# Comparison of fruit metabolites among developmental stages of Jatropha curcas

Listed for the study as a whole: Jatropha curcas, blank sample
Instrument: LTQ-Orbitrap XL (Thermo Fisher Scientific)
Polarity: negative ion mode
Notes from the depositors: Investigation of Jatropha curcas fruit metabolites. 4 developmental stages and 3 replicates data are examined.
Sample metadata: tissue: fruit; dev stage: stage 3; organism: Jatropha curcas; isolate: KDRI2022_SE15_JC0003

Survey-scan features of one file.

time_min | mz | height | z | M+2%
19.88 | 912.248 | 2.3e5 | 1 | -
19.88 | 1013.356 | 1.1e5 | - | -
19.88 | 797.425 | 8.3e4 | - | -
19.88 | 1233.144 | 7.8e4 | 2 | -
19.88 | 1117.592 | 6.7e4 | - | -
19.91 | 1283.110 | 3.4e5 | 1 | 23
19.91 | 641.051 | 3.3e5 | 2 | -
19.91 | 183.022 | 8.8e4 | - | -
19.91 | 1242.150 | 8.1e4 | 2 | -
19.94 | 769.197 | 3.2e5 | 1 | -
19.94 | 723.192 | 2.4e5 | 1 | -
19.94 | 787.098 | 2.3e5 | 1 | -
19.94 | 593.150 | 2.1e5 | 1 | -
19.94 | 1167.279 | 1.2e5 | - | -
19.94 | 406.993 | 8.1e4 | - | -
19.94 | 246.025 | 7.0e4 | - | -
19.96 | 449.108 | 3.2e5 | 1 | -
19.96 | 315.072 | 2.6e5 | - | -
19.96 | 566.043 | 2.3e5 | 2 | -
19.96 | 603.118 | 1.9e5 | - | -
19.96 | 1207.275 | 1.5e5 | - | -
19.96 | 325.092 | 8.7e4 | - | -
19.99 | 639.111 | 1.7e5 | 1 | -
19.99 | 952.243 | 1.4e5 | 1 | -
19.99 | 1262.149 | 1.3e5 | 2 | -
19.99 | 601.119 | 8.6e4 | - | -
20.02 | 1271.154 | 8.8e4 | 2 | -
20.05 | 1001.109 | 4.0e5 | 1 | 17
20.05 | 335.077 | 1.9e5 | - | -
20.05 | 961.081 | 1.8e5 | - | -
20.05 | 289.071 | 1.0e5 | - | -
20.05 | 500.051 | 8.8e4 | - | -
20.07 | 585.017 | 2.1e5 | - | -
20.07 | 1454.628 | 1.2e5 | - | -
20.07 | 1006.063 | 1.1e5 | - | -
20.07 | 645.054 | 1.0e5 | 2 | -
20.07 | 574.069 | 9.7e4 | 2 | -
20.07 | 1455.129 | 9.2e4 | - | -
20.07 | 658.592 | 8.7e4 | - | -
20.07 | 649.587 | 8.4e4 | 2 | -
20.07 | 576.126 | 8.2e4 | - | -
20.07 | 595.021 | 7.9e4 | 2 | -
20.07 | 1291.116 | 7.7e4 | - | -
20.07 | 491.046 | 6.8e4 | - | -
20.10 | 337.092 | 6.6e5 | 1 | -
20.10 | 969.584 | 6.4e5 | 1 | -
20.10 | 565.064 | 1.3e5 | 2 | -
20.10 | 467.531 | 1.2e5 | - | -
20.13 | 1427.613 | 1.7e5 | 2 | -
20.13 | 1135.133 | 8.5e4 | 2 | -
20.13 | 438.033 | 8.2e4 | 2 | -
20.16 | 425.072 | 5.2e5 | 1 | -
20.16 | 960.580 | 3.5e5 | 1 | -
20.16 | 1436.118 | 3.4e5 | 2 | -
20.16 | 1445.123 | 2.9e5 | 2 | -
20.16 | 351.129 | 2.7e5 | - | -
20.16 | 1005.059 | 2.5e5 | - | -
20.16 | 585.519 | 2.0e5 | 2 | -
20.16 | 1189.053 | 1.3e5 | 1 | 49
20.16 | 1454.125 | 1.1e5 | - | -
20.16 | 493.043 | 1.1e5 | - | -
20.16 | 539.212 | 1.1e5 | - | -
20.16 | 1192.052 | 9.1e4 | - | -
20.16 | 507.041 | 8.3e4 | 2 | -
20.16 | 1418.106 | 8.2e4 | 2 | -
20.16 | 1321.647 | 7.6e4 | - | -
20.19 | 1318.191 | 3.3e5 | 1 | 31
20.19 | 452.030 | 3.2e5 | - | -
20.19 | 801.078 | 2.6e5 | 1 | -
20.19 | 1427.112 | 2.2e5 | 1 | -
20.19 | 594.022 | 1.2e5 | 2 | -
20.19 | 502.026 | 9.9e4 | - | -
20.19 | 741.130 | 9.4e4 | - | -
20.19 | 603.105 | 9.4e4 | - | -
20.19 | 1007.057 | 8.2e4 | - | -
20.19 | 899.703 | 7.0e4 | - | -
20.22 | 568.041 | 2.0e5 | 2 | -
20.22 | 1053.085 | 1.8e5 | 2 | -
20.22 | 943.104 | 1.5e5 | 1 | -
20.22 | 1032.079 | 1.0e5 | 1 | -
20.22 | 1037.071 | 9.9e4 | - | -
20.25 | 1137.088 | 4.6e5 | 1 | 23
20.25 | 471.048 | 1.4e5 | 2 | -
20.25 | 951.103 | 8.0e4 | - | -
20.25 | 952.037 | 7.5e4 | - | -
20.28 | 403.160 | 1.3e5 | - | -
20.28 | 777.586 | 9.7e4 | - | -
20.28 | 970.055 | 6.7e4 | - | -
20.31 | 1047.085 | 7.8e5 | 2 | -
20.31 | 207.059 | 7.5e5 | - | -
20.31 | 300.998 | 2.4e5 | - | -
20.31 | 199.095 | 7.1e4 | - | -
20.34 | 1125.591 | 6.5e5 | 1 | 8
20.34 | 1038.080 | 4.3e5 | 2 | -
20.34 | 672.025 | 2.6e5 | 2 | -
20.34 | 166.998 | 1.6e5 | - | -
20.34 | 1221.641 | 1.6e5 | 2 | -
20.34 | 736.595 | 1.6e5 | 2 | -
20.34 | 797.046 | 1.5e5 | 1 | -
20.34 | 663.020 | 1.5e5 | 2 | -
